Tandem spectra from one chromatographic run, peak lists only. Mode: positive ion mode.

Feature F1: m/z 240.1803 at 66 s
|mz|relative abundance|
|-----|-----|
|89.0593|1.00|
|183.9222|0.42|
|146.1211|0.41|
|194.9489|0.41|
|128.1073|0.40|
|161.0930|0.40|
|212.0216|0.39|
|78.8884|0.39|
|55.0788|0.35|

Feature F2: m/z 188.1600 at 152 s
|mz|relative abundance|
|-----|-----|
|114.0910|1.00|

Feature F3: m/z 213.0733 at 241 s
|mz|relative abundance|
|-----|-----|
|213.0732|1.00|
|127.0364|0.11|
|109.0258|0.02|
|185.0964|0.01|
|66.0711|0.01|

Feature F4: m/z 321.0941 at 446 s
|mz|relative abundance|
|-----|-----|
|321.0938|1.00|
|149.0230|0.05|
|99.0436|0.05|
|303.1574|0.05|
|285.3173|0.04|
|74.8761|0.04|
|175.1311|0.04|
|313.0625|0.04|
|160.8828|0.04|
|95.0489|0.04|
|163.0296|0.04|
|239.7601|0.04|
|264.7328|0.04|
|191.0780|0.04|
|179.0568|0.04|
|67.0965|0.04|
|94.0484|0.03|

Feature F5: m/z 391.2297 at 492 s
|mz|relative abundance|
|-----|-----|
|373.2195|1.00|
|391.2301|0.44|
|374.2229|0.16|

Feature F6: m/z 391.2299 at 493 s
|mz|relative abundance|
|-----|-----|
|373.2196|1.00|
|391.2302|0.43|
|374.2231|0.16|

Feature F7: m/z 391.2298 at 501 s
|mz|relative abundance|
|-----|-----|
|373.2195|1.00|
|391.2301|0.44|
|374.2229|0.15|

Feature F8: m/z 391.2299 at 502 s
|mz|relative abundance|
|-----|-----|
|373.2195|1.00|
|391.2302|0.44|
|374.2229|0.15|

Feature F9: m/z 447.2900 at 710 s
|mz|relative abundance|
|-----|-----|
|447.2920|1.00|
|446.2806|0.34|

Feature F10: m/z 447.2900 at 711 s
|mz|relative abundance|
|-----|-----|
|447.2918|1.00|
|446.2803|0.31|

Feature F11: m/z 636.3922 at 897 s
|mz|relative abundance|
|-----|-----|
|430.2778|1.00|
|431.2629|0.34|
|604.3666|0.23|
|636.3932|0.18|
|605.3704|0.07|
|432.2649|0.06|

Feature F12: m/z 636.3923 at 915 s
|mz|relative abundance|
|-----|-----|
|430.2777|1.00|
|636.3945|0.22|
|604.3668|0.21|
|431.2610|0.12|
|564.3803|0.05|

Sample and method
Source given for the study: environmental samples
Instrument: Q Exactive
Preparation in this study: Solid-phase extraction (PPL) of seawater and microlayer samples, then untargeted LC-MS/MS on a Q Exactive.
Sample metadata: material: filter; setting: seaspray mesocosm; extract: solid-phase extraction (PPL)
Data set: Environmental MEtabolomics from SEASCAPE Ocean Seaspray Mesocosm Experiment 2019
